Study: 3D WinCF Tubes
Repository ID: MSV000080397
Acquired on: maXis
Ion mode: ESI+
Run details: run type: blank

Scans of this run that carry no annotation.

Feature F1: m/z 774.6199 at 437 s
-----
140.0648[119]
164.9267[132]
184.0720[1000]
185.0713[153]
299.9192[146]
341.0276[81]
342.1738[119]
365.7806[72]
367.3220[83]
422.1045[91]
430.0564[106]
474.7993[104]
494.0334[81]
571.7847[96]
575.1215[76]
630.6002[93]
631.0396[79]
631.5439[125]
633.5748[223]
634.5848[185]
635.5717[96]
772.6067[102]
-----

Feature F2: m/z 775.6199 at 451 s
-----
86.0926[121]
95.0789[100]
123.1113[111]
133.0808[113]
181.9246[100]
184.0736[1000]
185.0805[85]
204.0887[117]
433.7625[100]
450.9490[134]
463.8599[108]
491.3602[89]
509.2511[85]
575.5037[92]
588.0124[100]
618.6382[100]
636.0788[96]
651.0251[85]
663.6181[85]
666.6582[89]
670.3175[94]
712.0952[102]
-----

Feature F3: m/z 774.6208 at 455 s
-----
56.0634[100]
83.0852[97]
124.9987[110]
158.0039[102]
184.0724[1000]
185.0737[144]
196.1062[95]
281.8251[82]
366.1351[89]
442.8058[95]
515.3344[85]
524.3535[115]
573.9174[89]
577.1268[97]
603.5339[199]
607.1285[94]
631.5705[207]
633.5832[142]
687.0236[90]
694.6935[82]
727.5781[94]
757.5583[87]
-----

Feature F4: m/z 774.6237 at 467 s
-----
53.9505[81]
85.0536[74]
98.9826[63]
109.0961[80]
112.9586[85]
144.0700[85]
162.0522[139]
184.0713[1000]
185.0726[123]
244.1051[93]
266.2581[70]
276.2000[77]
340.3002[77]
358.9698[72]
398.2461[64]
491.9462[66]
556.8448[68]
605.5564[77]
630.6207[76]
632.5721[76]
633.5917[106]
774.6226[65]
-----

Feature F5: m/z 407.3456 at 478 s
-----
86.0925[144]
87.0954[141]
94.0603[107]
121.0228[116]
125.0290[97]
137.1268[157]
175.1021[104]
184.0717[1000]
185.0762[141]
203.0651[132]
203.1784[111]
263.9832[139]
264.2688[662]
265.2813[125]
304.8596[113]
313.0212[109]
323.1711[144]
327.0384[151]
334.1840[100]
369.3831[127]
371.2346[155]
405.2993[109]
-----

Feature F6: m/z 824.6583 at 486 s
-----
98.9951[137]
104.1050[141]
109.0983[146]
145.0522[139]
167.0371[127]
168.0354[137]
184.0716[1000]
186.0756[123]
204.0828[141]
279.0981[130]
290.0834[125]
298.0186[146]
359.8816[134]
401.1670[148]
423.3226[146]
477.2328[134]
520.2003[130]
530.8863[125]
642.6425[155]
765.5879[127]
766.5892[181]
782.5496[137]
-----

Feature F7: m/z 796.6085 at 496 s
-----
125.0000[140]
158.0588[142]
175.1440[111]
184.0727[1000]
185.0725[100]
207.9950[153]
241.9764[124]
270.9758[124]
332.0214[109]
342.8698[111]
370.2162[178]
413.2775[104]
512.9274[111]
568.7761[109]
607.5511[256]
617.6057[102]
656.5045[116]
721.5582[113]
725.5471[104]
737.4716[107]
737.5522[167]
753.5421[118]
-----

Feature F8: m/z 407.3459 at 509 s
-----
49.9140[73]
86.0925[82]
95.0846[136]
123.1155[131]
124.9918[162]
143.0100[113]
149.1289[87]
184.0715[669]
185.0760[160]
215.9561[89]
230.0908[101]
247.2518[80]
264.2659[1000]
265.2759[233]
271.0505[92]
271.2535[99]
308.7409[84]
348.2270[91]
364.2690[101]
368.3894[132]
369.3821[99]
403.4114[82]
-----

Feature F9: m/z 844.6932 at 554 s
-----
95.0827[73]
97.0976[161]
124.9999[73]
143.0078[79]
149.0611[69]
184.0723[1000]
184.0984[122]
185.0750[128]
186.0770[80]
204.0914[70]
279.0894[153]
297.0981[99]
298.1028[89]
393.8787[75]
659.5930[90]
659.6501[79]
661.6197[111]
662.6207[69]
704.6580[71]
782.5853[89]
783.6235[70]
844.6910[81]
-----

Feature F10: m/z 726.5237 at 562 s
-----
101.0951[116]
156.0288[129]
175.1334[139]
184.0735[124]
184.1059[116]
186.1263[160]
204.0976[112]
242.1871[108]
307.2953[110]
312.0971[106]
338.2811[112]
339.2916[232]
367.2775[108]
458.9761[112]
541.2616[114]
589.4074[110]
589.5451[207]
605.5491[124]
685.4396[1000]
686.4398[253]
687.4423[205]
687.7018[139]
-----

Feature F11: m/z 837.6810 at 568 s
-----
132.0987[119]
146.9823[131]
184.0723[1000]
185.0738[201]
186.0776[151]
297.0964[306]
333.2752[130]
339.2898[118]
359.0410[118]
579.5264[268]
652.5948[170]
653.6070[206]
655.6129[121]
656.5634[182]
656.5936[133]
657.5918[175]
747.5177[178]
776.5911[272]
779.6031[142]
780.5886[185]
835.6714[303]
837.6837[173]
-----

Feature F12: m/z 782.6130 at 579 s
-----
118.0843[94]
146.9815[220]
162.9496[78]
164.0171[66]
171.0981[65]
179.9889[99]
184.0717[1000]
186.1208[76]
207.9981[68]
225.2536[65]
228.1358[98]
261.2034[65]
313.1937[68]
319.1103[76]
361.2702[81]
579.5352[106]
598.5420[108]
601.5072[76]
684.6035[66]
721.4893[83]
722.5443[168]
725.5019[90]
-----

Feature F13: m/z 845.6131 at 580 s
-----
86.0909[157]
97.0998[149]
142.1250[75]
184.0721[1000]
214.1551[84]
250.1065[81]
251.1404[79]
252.1463[78]
280.1006[98]
297.0990[211]
365.2001[79]
494.1540[73]
606.5657[78]
652.4773[74]
659.5994[154]
661.6185[144]
662.6088[149]
668.6108[74]
782.6144[95]
842.6686[90]
843.6965[112]
845.6114[473]
-----

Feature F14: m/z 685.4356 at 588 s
-----
96.9196[84]
99.0724[83]
126.0669[125]
131.0660[139]
176.0686[127]
177.1120[92]
221.1373[112]
317.1457[84]
342.3400[110]
446.7169[95]
482.3342[97]
487.2756[95]
497.2694[101]
505.0792[105]
545.4078[114]
552.3418[92]
585.5425[99]
610.3996[143]
622.5159[83]
657.6918[103]
683.4901[95]
685.4346[1000]
-----

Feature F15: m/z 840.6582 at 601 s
-----
96.0506[179]
113.1257[179]
142.1225[201]
178.1240[174]
184.0729[1000]
185.1292[182]
207.1272[212]
215.0751[187]
251.0884[240]
279.0851[532]
280.0923[212]
297.0988[755]
298.1011[240]
391.2166[185]
409.2201[355]
579.5333[215]
657.5903[267]
779.6080[253]
780.5882[309]
781.5961[275]
837.6917[215]
840.6615[386]
-----

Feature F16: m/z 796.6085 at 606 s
-----
86.1055[170]
120.0035[144]
120.9636[147]
134.0710[135]
137.0940[128]
184.0724[1000]
246.1625[128]
270.9789[137]
341.3033[149]
389.3041[166]
419.1046[137]
424.9318[154]
495.3427[135]
507.0420[151]
521.4256[135]
605.5372[161]
606.0264[132]
607.5740[244]
632.6093[140]
659.5930[244]
780.5608[144]
794.6245[166]
-----

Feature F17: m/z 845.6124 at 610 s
-----
85.9914[102]
133.0628[94]
161.0950[94]
184.0727[574]
185.0809[136]
186.0720[98]
262.0844[99]
279.0893[277]
280.0852[160]
282.1057[96]
297.0990[390]
298.0988[226]
345.2079[99]
397.4026[98]
568.9097[94]
605.5530[206]
659.5873[149]
661.6138[248]
662.6093[134]
790.5391[149]
823.4431[110]
845.6107[1000]
-----

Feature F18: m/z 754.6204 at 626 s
-----
88.9097[119]
121.1013[129]
153.0544[148]
163.0751[153]
164.0116[136]
181.0488[142]
181.0942[123]
182.0531[121]
184.0706[178]
209.0794[303]
210.0870[123]
218.1203[144]
235.0560[176]
236.0633[362]
253.0705[1000]
253.1126[140]
271.0840[189]
281.1409[121]
420.9252[119]
581.5370[117]
709.5137[133]
713.6337[127]
-----

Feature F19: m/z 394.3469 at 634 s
-----
79.0529[48]
104.0038[49]
120.0778[38]
134.0947[282]
135.1035[68]
142.1156[51]
149.0735[42]
161.0242[38]
177.1069[57]
184.0707[92]
189.1650[46]
198.7626[51]
214.0213[43]
250.1459[54]
261.1294[43]
264.2804[46]
281.1648[45]
296.1725[39]
307.1371[47]
322.2521[68]
323.2632[55]
394.3474[1000]
-----

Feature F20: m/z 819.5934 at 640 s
-----
97.0996[123]
162.0472[106]
177.1807[134]
184.0704[1000]
185.0739[109]
186.0770[118]
190.0166[134]
200.1210[116]
226.0952[100]
277.0762[115]
279.0983[116]
300.8911[118]
331.1777[109]
355.9894[134]
368.2067[109]
511.7975[98]
511.8470[102]
613.4970[106]
631.5796[113]
647.5806[118]
817.5723[334]
819.5974[431]
-----

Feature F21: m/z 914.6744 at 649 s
-----
87.0433[210]
131.0408[213]
146.9763[213]
155.1036[244]
292.9514[213]
309.2758[217]
311.1122[223]
321.2829[244]
333.1033[296]
351.1083[1000]
352.1145[320]
407.1667[498]
425.1818[423]
426.1750[278]
481.2477[306]
482.2511[330]
659.0836[213]
858.6213[227]
910.6888[254]
911.7216[543]
912.7422[261]
914.6664[673]
-----

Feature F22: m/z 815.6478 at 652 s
-----
86.0911[97]
152.0913[135]
158.9629[99]
184.0730[1000]
207.9946[248]
216.9253[88]
221.1440[91]
229.1463[97]
233.0810[94]
249.0945[121]
290.2203[96]
295.0846[212]
296.1220[99]
326.8380[91]
341.1603[176]
351.1429[91]
369.1610[124]
443.0541[96]
457.7216[94]
592.3949[89]
606.5543[103]
772.0901[89]
-----

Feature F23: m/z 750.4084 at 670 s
-----
87.0379[143]
98.9855[91]
110.9062[103]
163.0754[89]
181.0461[152]
184.0749[228]
185.0766[92]
204.2623[89]
209.0828[107]
235.0615[165]
253.0716[492]
254.0742[140]
271.0805[183]
606.5554[200]
693.3533[91]
709.3810[1000]
710.3852[545]
711.3818[780]
712.3838[188]
747.4904[85]
747.6015[113]
750.4040[112]
-----

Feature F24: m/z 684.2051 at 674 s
-----
147.0619[194]
149.0407[215]
167.0542[206]
168.0562[158]
221.0824[183]
225.0404[457]
239.0922[777]
240.0960[242]
267.0030[179]
282.0552[204]
285.0116[171]
299.0616[270]
341.0188[331]
355.0701[846]
356.0691[368]
357.0707[166]
359.0274[1000]
360.0281[364]
429.0887[495]
430.0871[282]
476.0044[263]
565.0889[171]
-----

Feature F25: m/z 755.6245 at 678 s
-----
82.9402[59]
163.0726[68]
176.0685[66]
181.0470[284]
184.0755[97]
191.0668[68]
207.0614[123]
209.0782[170]
235.0591[73]
253.0714[698]
254.0713[151]
271.0841[190]
283.2581[69]
371.0578[64]
383.2060[92]
487.3893[62]
647.4499[66]
710.3833[125]
711.3818[1000]
712.3851[575]
713.3879[120]
752.4089[61]
-----

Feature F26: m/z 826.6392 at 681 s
-----
164.0097[165]
184.0701[177]
185.8816[168]
189.0880[171]
193.1220[204]
263.0905[396]
265.0670[171]
307.0815[694]
308.0775[183]
314.9577[183]
322.2061[189]
325.0913[318]
335.1636[222]
381.1517[1000]
397.2270[186]
400.1602[222]
437.2150[243]
482.3246[183]
567.3348[210]
684.5079[159]
700.6039[168]
719.4600[174]
-----

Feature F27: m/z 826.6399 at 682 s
-----
184.0757[310]
191.0256[179]
216.9301[204]
217.0941[273]
226.9688[164]
237.1549[207]
258.9875[219]
279.0882[201]
280.7278[234]
307.0815[1000]
325.0938[809]
329.3244[164]
333.0033[185]
335.1487[204]
380.2655[167]
381.1566[678]
382.1579[222]
432.0169[167]
493.2769[225]
567.3570[173]
716.1744[201]
760.5757[182]
-----

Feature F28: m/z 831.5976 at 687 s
-----
123.1184[61]
184.0719[89]
200.9523[43]
223.0725[40]
226.9579[40]
267.0870[68]
280.0888[66]
285.0988[45]
288.9483[44]
307.0822[66]
308.0820[87]
381.1582[60]
382.1624[40]
438.2220[49]
498.9258[43]
580.9167[43]
740.8409[46]
760.5658[41]
776.5695[41]
776.6590[43]
829.6404[45]
831.6000[1000]
-----

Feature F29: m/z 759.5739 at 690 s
-----
101.0688[90]
184.0708[242]
226.9507[120]
253.0765[212]
254.0780[129]
361.1460[75]
362.1893[100]
363.0031[79]
372.2515[77]
390.0768[95]
391.2791[87]
426.2149[78]
430.9308[78]
496.3293[82]
538.3427[124]
606.4711[90]
611.0078[75]
647.4520[219]
650.4623[95]
675.5765[84]
715.4083[83]
759.5740[1000]
-----

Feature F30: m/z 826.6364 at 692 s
-----
189.0878[125]
217.0824[146]
218.0790[95]
235.0900[141]
236.2310[91]
239.0871[90]
261.0717[133]
263.0896[244]
267.0845[95]
279.0857[251]
289.0660[105]
307.0805[1000]
308.0817[90]
317.1389[107]
325.0933[254]
381.1555[380]
382.1562[350]
437.2104[128]
455.2535[91]
567.3596[111]
568.3497[95]
759.5583[116]
-----

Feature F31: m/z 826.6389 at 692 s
-----
171.0612[127]
173.0559[169]
184.0747[157]
189.0950[133]
235.0977[196]
263.0884[351]
264.0938[253]
265.0678[212]
267.0892[194]
279.0883[282]
287.1151[139]
289.0703[265]
307.0816[935]
308.0842[210]
325.0905[302]
326.1020[141]
335.1446[267]
381.1531[1000]
382.1543[320]
437.2224[265]
455.2381[131]
824.6699[135]
-----

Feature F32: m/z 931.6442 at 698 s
-----
86.0926[136]
117.0881[136]
126.0556[138]
186.1285[133]
233.1709[149]
291.1510[157]
295.1534[162]
298.9632[146]
324.1254[162]
326.0895[138]
402.2628[168]
545.8762[141]
613.4822[138]
678.5252[136]
694.7188[157]
811.5741[133]
906.4915[130]
927.6650[165]
928.6834[521]
929.0069[133]
929.7006[218]
931.6437[1000]
-----

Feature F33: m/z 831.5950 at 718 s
-----
133.0830[57]
164.0116[55]
176.0604[61]
184.0695[61]
203.1071[70]
261.1705[56]
263.0919[65]
264.9297[56]
267.0865[72]
269.0906[64]
280.1052[68]
285.0987[181]
289.0718[55]
289.9851[55]
326.0282[56]
335.2450[59]
359.9306[56]
381.1549[84]
398.2195[57]
458.8554[61]
719.4649[86]
831.5939[1000]
-----

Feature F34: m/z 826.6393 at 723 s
-----
80.9483[185]
211.0597[177]
216.9229[231]
219.0614[215]
226.9520[194]
235.0919[296]
261.0764[290]
267.0841[226]
279.0869[336]
285.0954[271]
289.0660[185]
307.0808[610]
308.0891[180]
325.0929[1000]
326.0921[266]
335.1434[202]
363.1404[175]
381.1600[704]
437.2195[220]
471.3466[169]
529.0894[177]
556.9587[169]
-----

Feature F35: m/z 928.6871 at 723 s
-----
81.0252[175]
87.0398[167]
117.0884[258]
157.0809[181]
203.1274[308]
244.1679[206]
258.1667[178]
291.0228[161]
323.1111[1000]
323.1606[181]
324.1153[244]
333.9770[181]
341.1241[208]
342.1161[164]
356.0728[161]
363.2126[186]
365.1168[167]
453.2440[297]
565.3751[300]
819.5005[186]
926.6611[353]
928.6813[733]
-----

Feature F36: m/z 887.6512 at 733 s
-----
83.0939[141]
166.9366[109]
203.1379[130]
216.9205[107]
219.0722[145]
264.0984[128]
299.0485[130]
301.2043[120]
307.0913[109]
308.0739[116]
382.1549[145]
441.8897[103]
550.7111[101]
551.4951[105]
660.9410[101]
704.6602[109]
768.5209[156]
775.5243[137]
813.5895[109]
877.1830[124]
884.7328[105]
887.6544[1000]
-----

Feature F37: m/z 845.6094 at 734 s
-----
101.0670[177]
101.0848[99]
102.0705[81]
124.0858[120]
146.9806[104]
186.1257[90]
235.1631[118]
279.0880[82]
279.1247[104]
281.0875[83]
298.0990[122]
349.9467[86]
405.9708[92]
410.2274[79]
445.8427[86]
519.0584[78]
622.3810[81]
733.4788[107]
785.7947[79]
841.6408[129]
842.6360[90]
845.6081[1000]
-----

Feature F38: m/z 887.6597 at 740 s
-----
90.9725[143]
97.0627[143]
175.1313[145]
185.1325[201]
208.8967[129]
255.0940[166]
260.9436[145]
284.0291[140]
297.1008[112]
307.0819[236]
381.1517[180]
382.1571[185]
384.1609[129]
411.8653[133]
477.0544[147]
487.1934[115]
599.5861[122]
845.0370[117]
857.2211[147]
883.6878[133]
885.5347[133]
887.6613[1000]
-----

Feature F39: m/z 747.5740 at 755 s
-----
112.8956[70]
115.0731[70]
161.1985[57]
184.0089[58]
184.0712[247]
216.9239[61]
241.0699[125]
257.0469[57]
265.0665[64]
300.9850[64]
340.9554[66]
368.3183[61]
409.9872[56]
419.8017[60]
479.4188[59]
605.5479[76]
606.5552[67]
633.4363[82]
634.4291[70]
635.4464[140]
745.5612[609]
747.5754[1000]
-----

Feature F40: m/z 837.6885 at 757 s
-----
137.0592[65]
205.0862[69]
207.1030[57]
217.0782[58]
219.0937[59]
235.0926[117]
246.1433[53]
251.0957[96]
279.0882[707]
280.0953[116]
288.1237[55]
290.1377[79]
297.0982[1000]
298.0998[229]
336.1433[224]
337.1527[80]
354.1505[64]
409.2209[293]
446.2511[71]
521.3541[75]
539.3721[58]
651.4855[60]
-----

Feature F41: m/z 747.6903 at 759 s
-----
111.1350[29]
134.0944[26]
160.0542[26]
170.0807[27]
184.0988[103]
185.1393[26]
226.9895[34]
241.1078[36]
242.1107[63]
259.1161[37]
346.8366[27]
349.2547[31]
445.0445[27]
461.3926[26]
524.5625[29]
605.6471[53]
633.5361[26]
635.5478[79]
636.5569[69]
745.6732[94]
745.9082[27]
747.6912[1000]
-----

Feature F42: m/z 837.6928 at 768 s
-----
189.0901[67]
207.1014[101]
213.1178[59]
235.0980[97]
251.0873[148]
261.0762[111]
279.0857[805]
280.0918[115]
290.1359[182]
297.0966[1000]
298.0999[186]
299.7375[62]
318.1355[70]
334.1266[67]
336.1417[158]
337.1490[112]
354.1629[66]
409.2218[170]
427.2407[63]
651.4857[72]
652.4951[67]
833.6444[62]
-----

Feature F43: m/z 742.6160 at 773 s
-----
113.1297[190]
138.9059[125]
162.0445[131]
163.9988[135]
169.0433[123]
179.0349[121]
184.0703[127]
221.0422[279]
223.0567[119]
226.9439[176]
239.0547[378]
241.0686[1000]
242.0723[188]
259.0835[309]
351.1935[123]
369.1987[249]
415.8265[121]
525.3359[137]
605.5483[160]
607.0097[141]
633.4293[220]
673.6300[176]
-----

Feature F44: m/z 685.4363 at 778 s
-----
101.0691[91]
141.1576[78]
147.0129[66]
147.0756[84]
158.9657[83]
162.0476[69]
176.0847[68]
216.9214[64]
226.9575[87]
265.2672[102]
282.9612[69]
286.9678[70]
298.0230[74]
312.0446[69]
319.2241[69]
359.0198[77]
425.7117[73]
496.2867[67]
497.2747[72]
665.4580[67]
682.5591[67]
685.4414[1000]
-----

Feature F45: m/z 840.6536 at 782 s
-----
105.9079[56]
145.1003[53]
179.0990[49]
207.1031[79]
215.0678[50]
226.9432[80]
233.0798[155]
235.0974[90]
261.0740[122]
279.0852[843]
280.0888[84]
281.0905[62]
297.0974[1000]
298.1001[284]
299.1000[50]
336.1408[59]
337.1390[81]
409.2238[144]
410.2244[92]
521.3578[94]
539.3558[60]
540.3621[52]
-----

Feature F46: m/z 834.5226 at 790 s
-----
86.0915[132]
104.1043[71]
124.0883[76]
168.1517[75]
183.9305[75]
184.0719[1000]
185.0758[163]
213.1439[76]
216.9208[111]
226.9529[73]
229.9773[110]
338.0687[72]
362.9641[103]
380.9681[79]
552.4357[76]
564.2581[71]
747.4053[113]
747.4897[83]
748.4944[103]
778.6075[103]
780.5804[86]
831.6865[104]
-----
